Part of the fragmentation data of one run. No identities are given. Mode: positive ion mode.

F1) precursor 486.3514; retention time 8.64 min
      m/z Rel. Int.
   98.980         4
  118.966         3
  127.036         4
  132.942         4
  141.122         3
  141.162         4
  142.082         5
  175.013       100
  176.018        11
  193.021         7
  199.164         3
  225.076         3
  241.036         3
  261.221         4
  265.175         3
  279.203         4
  301.151        17
  302.155        12
  305.240         3
  315.170        24
  316.168         5
  317.207         4
  362.717         4
  441.310        31
  442.313         9
  443.319         4
  466.328         4
  469.330         4

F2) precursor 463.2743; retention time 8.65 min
      m/z Rel. Int.
  133.084        13
  142.999         5
  177.022         6
  177.113         8
  183.035         6
  192.976         6
  195.121        29
  197.002         6
  201.109        12
  255.264         9
  283.174         6
  307.258         6
  313.296         5
  316.170         8
  323.135        18
  323.180         7
  337.151        25
  341.333         9
  353.298         9
  355.300         6
  403.372         6
  416.937         6
  421.341         7
  425.353         7
  443.315         5
  445.302         6
  447.403       100
  448.405        48

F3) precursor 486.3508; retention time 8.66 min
      m/z Rel. Int.
   95.048         4
   96.047         3
  105.071         3
  109.059         3
  119.084         3
  127.143         4
  131.090         3
  141.113         5
  159.020         3
  169.093         3
  175.014       100
  176.017         6
  177.014         3
  193.025         9
  257.165         3
  258.091         3
  261.214         3
  300.111         4
  301.154        26
  302.161         4
  305.248         5
  315.170        28
  316.174         4
  423.327         4
  441.309        35
  442.311        18
  443.317         5
  467.368         3

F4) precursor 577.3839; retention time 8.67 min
      m/z Rel. Int.
  115.110        55
  117.089        17
  141.112        25
  173.152       100
  175.129         9
  185.130        31
  203.164         9
  214.152        23
  231.191        41
  233.171        24
  243.174        30
  269.715        21
  270.222        10
  272.196         9
  272.700        10
  289.235        39
  290.237        10
  291.214        10
  301.222        12
  330.744        11
  337.108         9
  337.308        10
  341.268        29
  347.277        14
  425.335         9
  463.363        10
  568.931        13
  569.426        13

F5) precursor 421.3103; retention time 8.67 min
      m/z Rel. Int.
   94.996        13
  108.086        11
  111.118        10
  113.129        18
  133.084        33
  135.087        12
  149.018        17
  151.095        33
  152.097        10
  153.030        11
  169.194         9
  171.137        10
  173.131         9
  219.165        11
  251.042        12
  251.188         9
  252.055        11
  253.281        10
  263.201        10
  282.249        16
  333.163        14
  337.100        28
  377.318        14
  401.214        15
  402.211        21
  403.375       100
  404.375        15
  405.324        10

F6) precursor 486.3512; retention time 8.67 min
      m/z Rel. Int.
  105.030         3
  137.112         3
  141.112         3
  141.162         2
  142.165         3
  149.099         3
  153.030         3
  157.000         5
  164.069         3
  165.127         3
  167.141         3
  175.013       100
  176.016         5
  193.026         6
  233.226         2
  249.125         3
  257.248         2
  261.108         2
  301.152        18
  302.148         5
  305.247         3
  315.169        15
  421.322         4
  441.310        14
  442.312         5
  467.389         2
  483.352         4
  484.356         3

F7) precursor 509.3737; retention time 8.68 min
      m/z Rel. Int.
   98.982        21
  105.031        32
  117.135         5
  129.052        12
  131.106        10
  141.162        13
  145.122         9
  177.089       100
  178.092        17
  187.035         5
  239.140        10
  243.095        23
  297.246         7
  298.236         8
  301.159         5
  320.231         5
  369.236        34
  369.300        12
  379.294        18
  383.250        13
  401.221         5
  429.329         5
  449.789         5
  465.300        10
  466.260         5
  491.340         6
  507.360         7
  507.435         5

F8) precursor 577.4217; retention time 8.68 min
      m/z Rel. Int.
  115.110        17
  117.090        11
  141.110        12
  173.151        30
  175.132         6
  231.191        15
  233.174        12
  234.180         8
  241.105         6
  243.172         7
  269.717        11
  270.217         8
  272.196        11
  289.235         6
  299.241         5
  301.219         9
  327.758         7
  330.240         5
  337.312         5
  338.309         6
  347.277         6
  365.132         5
  563.406         8
  568.930       100
  569.433        66
  569.936        37
  571.411        19
  571.912        19

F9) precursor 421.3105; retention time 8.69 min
      m/z Rel. Int.
   97.102        20
  133.084        32
  139.014        17
  150.025        18
  151.094       100
  171.137        24
  172.142        17
  197.191        19
  209.100        15
  213.161        17
  226.128        17
  239.163        18
  279.113        16
  283.253        14
  285.268        15
  337.103        37
  365.133        13
  385.361        11
  401.214        29
  402.208        49
  403.374        70
  404.376        44
  405.348        15
  405.384        13
  419.341        10

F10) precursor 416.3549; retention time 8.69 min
      m/z Rel. Int.
  111.043         7
  121.101         4
  121.916         4
  125.131         5
  135.018         4
  146.123         7
  149.019        13
  151.098         5
  163.072         4
  177.085         3
  237.220         8
  239.237         3
  255.194         6
  279.050         3
  281.244       100
  282.248        29
  287.280         4
  314.172         4
  339.306         3
  343.291         4
  344.239         4
  397.346         4
  399.338        10
  400.344         4
  401.213         8
  402.210         4
  403.383         5
  414.311         8

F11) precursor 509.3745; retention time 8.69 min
      m/z Rel. Int.
   98.983        44
  105.033        19
  131.106       100
  132.114        10
  133.107        11
  145.118        18
  147.129        12
  149.060        10
  177.091        79
  178.090        19
  229.100        10
  239.139        33
  243.096        47
  298.230        17
  307.188        11
  311.167        11
  311.207        10
  369.053        12
  369.238        83
  369.293        23
  370.242        28
  379.297        13
  383.254        31
  467.452        10
  477.393        13
  493.371        10
  507.308        11
  507.457        11

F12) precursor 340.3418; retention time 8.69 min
      m/z Rel. Int.
   90.974         6
  105.030        38
  117.014         9
  123.043         8
  141.127         6
  149.133         6
  163.074       100
  164.079         6
  165.132         6
  205.117         9
  273.236         8
  285.168         7
  338.106        76
  338.307         6

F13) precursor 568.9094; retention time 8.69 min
      m/z Rel. Int.
  111.040        12
  115.108        33
  117.092        26
  129.052        29
  173.151       100
  174.154        12
  185.133        14
  189.142        18
  201.111        33
  231.194        36
  233.175        41
  241.197        30
  251.180        24
  269.715        45
  272.194        15
  281.243        18
  289.233        16
  298.739        46
  299.244        22
  301.215        19
  313.233        80
  314.237        22
  327.763        25
  337.307        34
  385.807        13
  387.264        13
  427.299        20
  555.424        30

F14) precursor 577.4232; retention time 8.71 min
      m/z Rel. Int.
  115.109        30
  116.114         5
  117.088        19
  173.151        39
  175.131         9
  193.139         5
  214.161         6
  231.195         5
  233.174        10
  243.173        10
  251.181         5
  269.713        13
  270.219         6
  272.194        10
  289.235         6
  291.218         5
  298.738        17
  299.240         7
  301.213         5
  369.256         5
  405.322         5
  568.933       100
  569.434        61
  569.935        32
  570.439         8
  571.409        23
  571.908        21
  572.416         7

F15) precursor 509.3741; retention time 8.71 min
      m/z Rel. Int.
   91.050        14
   98.981        31
   99.117        14
  107.086        14
  131.104        89
  132.108        15
  141.163        52
  145.120        34
  149.019        16
  149.099        27
  157.125        15
  177.088        27
  186.011        16
  187.036        16
  203.994        15
  223.166        15
  229.083        24
  239.138        69
  241.144        20
  243.098        42
  369.237       100
  369.290        26
  379.294        45
  380.295        22
  383.255        52
  424.260        15
  427.280        15
  506.406        15

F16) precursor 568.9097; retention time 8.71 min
      m/z Rel. Int.
  101.058         6
  111.043        10
  115.109        20
  117.090         5
  129.052         9
  173.152        24
  174.153         5
  177.147         5
  201.112        10
  214.155         9
  231.192        10
  233.172        22
  241.186         6
  243.174         5
  269.716         8
  270.221        13
  272.194         9
  273.196         5
  291.215         4
  298.736        11
  313.235       100
  314.236        16
  327.760        10
  328.261         5
  356.784         5
  365.127         6
  441.287         7
  459.292        12

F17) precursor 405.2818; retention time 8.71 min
      m/z Rel. Int.
  111.041         4
  121.026        20
  122.027         7
  127.145         4
  141.115         5
  141.160         5
  149.021       100
  149.096         4
  150.025        13
  165.977         4
  167.031        13
  195.122         4
  217.192         6
  248.137         4
  251.043        16
  255.194         3
  307.190         5
  323.266         4
  337.093         4
  359.864         5
  361.333         4
  365.137        10
  391.338         3

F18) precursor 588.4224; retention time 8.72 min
      m/z Rel. Int.
  101.059         7
  111.042         9
  129.052        10
  147.060         2
  201.110        18
  202.114         5
  241.178         3
  241.214         3
  259.186         2
  313.235       100
  314.237        17
  315.242         4
  329.157         7
  331.243         3
  441.280         5
  442.291         2
  459.292         7
  571.419        14
  572.421         5

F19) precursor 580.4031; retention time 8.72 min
      m/z Rel. Int.
  115.109        10
  117.090         7
  141.111        10
  173.151        47
  174.157         6
  175.129         8
  185.133         6
  214.151        12
  231.195         9
  233.176        10
  243.173         7
  269.717         7
  272.196         6
  289.234         8
  298.741        16
  301.220         8
  347.279         8
  429.275         7
  568.929        54
  569.432        52
  569.934        22
  570.439         7
  571.409        39
  571.908        25
  572.412         9
  577.445        77
  577.946       100
  578.451        54

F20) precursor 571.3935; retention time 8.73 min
      m/z Rel. Int.
  101.058        15
  111.040        15
  115.111        43
  116.110        16
  117.088        15
  129.050        14
  173.151        89
  175.130        22
  201.109        28
  214.151        21
  231.194        35
  233.173        74
  243.172        19
  251.187        17
  273.166        20
  289.234        20
  290.240        17
  297.279        18
  313.235       100
  314.239        43
  337.308        60
  339.314        17
  347.279        14
  405.314        15
  447.298        15
  487.333        14
  537.411        20
  568.445        17

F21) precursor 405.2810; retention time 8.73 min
      m/z Rel. Int.
  105.066         4
  121.025         9
  141.157         4
  142.165         4
  149.022       100
  150.025        14
  163.072         3
  167.032         4
  168.035         3
  171.133         3
  223.088         4
  247.129         4
  251.048        18
  261.147         3
  265.143         5
  313.313         3
  318.103         3
  337.109         2
  365.135        12
  366.128         3
  391.320         3
  402.327         4
  403.297         3

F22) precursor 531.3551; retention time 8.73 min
      m/z Rel. Int.
   98.982        54
  120.968        56
  136.998        51
  141.114        93
  149.091        56
  171.095       100
  185.112        51
  193.183        59
  194.118        49
  251.074        46
  266.985        54
  329.219        68
  337.100        44
  338.102        56
  365.125        46
  391.164        59
  391.206        37
  411.354        46
  463.277        54
  494.356        51
  511.324        49
  511.400        66
  529.380        63

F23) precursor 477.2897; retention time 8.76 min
      m/z Rel. Int.
  123.005        15
  145.101        17
  149.023        15
  172.115        19
  176.017        21
  177.088        18
  191.072        20
  196.997        14
  197.996        15
  201.102        21
  234.031        15
  253.060        15
  263.246        17
  267.134        16
  281.246        16
  299.261        20
  337.099        15
  337.153       100
  338.154        20
  347.222        16
  355.171        12
  357.334        19
  373.301        19
  435.360        30
  441.368        15
  474.344        15
  475.298        30
  475.372        89

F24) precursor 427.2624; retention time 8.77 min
      m/z Rel. Int.
  109.105        24
  113.095        19
  125.096        19
  127.074        16
  129.051        17
  183.110        19
  212.135        16
  227.115        16
  230.224        17
  285.154        10
  307.259        29
  308.270        10
  329.172        27
  375.253        14
  385.276        13
  393.243        16
  393.276        20
  405.172        16
  409.264        16
  425.287       100

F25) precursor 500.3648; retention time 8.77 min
      m/z Rel. Int.
  105.033         2
  141.156         4
  157.008         2
  158.074         3
  161.093         3
  175.014       100
  176.017        15
  177.090        10
  178.116         2
  199.168         3
  217.020         2
  227.151         2
  241.199         2
  296.892         2
  299.168         3
  314.278         2
  314.962         2
  315.170        33
  316.172         9
  317.175         2
  373.159         2
  377.191         4
  451.372         2
  454.302         2
  455.328        18
  456.334         3
  463.296         4
  497.337         2

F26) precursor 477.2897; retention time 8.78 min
      m/z Rel. Int.
   97.005         7
  105.032         8
  105.066         7
  145.122         9
  149.130         9
  151.098         7
  154.119         7
  177.020         8
  177.085         9
  177.112         7
  178.022         9
  196.079         9
  196.996        13
  197.051         8
  235.128         7
  242.167         8
  249.037         8
  264.247         7
  315.976         8
  335.235         8
  337.151       100
  338.156        33
  355.164         8
  365.131        10
  459.297         8
  475.180         7
  475.291        13
  475.376        23

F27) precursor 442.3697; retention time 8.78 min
      m/z Rel. Int.
  109.098         4
  145.121         3
  163.132         8
  175.014        29
  245.222         5
  246.226         3
  263.234         7
  307.261       100
  308.264        24
  309.273         7
  425.362         2

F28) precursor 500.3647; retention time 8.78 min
      m/z Rel. Int.
  105.030         4
  175.013       100
  176.017         8
  177.088         5
  193.023         4
  199.167         3
  315.169        27
  316.172         5
  377.186         3
  455.327        12
  456.330         4
  463.293         2

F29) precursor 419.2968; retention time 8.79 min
      m/z Rel. Int.
  101.058         8
  105.032        13
  121.026        12
  125.135         9
  127.146        55
  129.054        17
  148.895         7
  149.021       100
  150.026        20
  163.067        13
  167.030        20
  171.137         7
  177.110        12
  191.171         7
  199.153         8
  223.118         7
  255.196        18
  256.199         8
  277.154         7
  282.244        16
  283.206         8
  293.173        15
  293.255         7
  294.175        11
  325.256         8
  401.210        28
  402.217        10
  417.185        30

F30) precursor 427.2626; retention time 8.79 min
      m/z Rel. Int.
   91.056        14
   93.068        12
  105.060         9
  107.085        11
  121.102        17
  123.116        12
  149.135        10
  163.130        17
  163.147        10
  177.110        10
  180.176        10
  239.150         9
  245.146         9
  245.222        14
  251.187        13
  252.001         9
  259.239         9
  281.200        10
  285.168        12
  307.259       100
  308.265        48
  309.255         9
  381.928        10
  410.347        10
  411.338        10
  411.374        11
  413.361        10
  424.194        14

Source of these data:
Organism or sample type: Homo sapiens
Mass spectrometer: maXis
This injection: material: skin swab
Dataset: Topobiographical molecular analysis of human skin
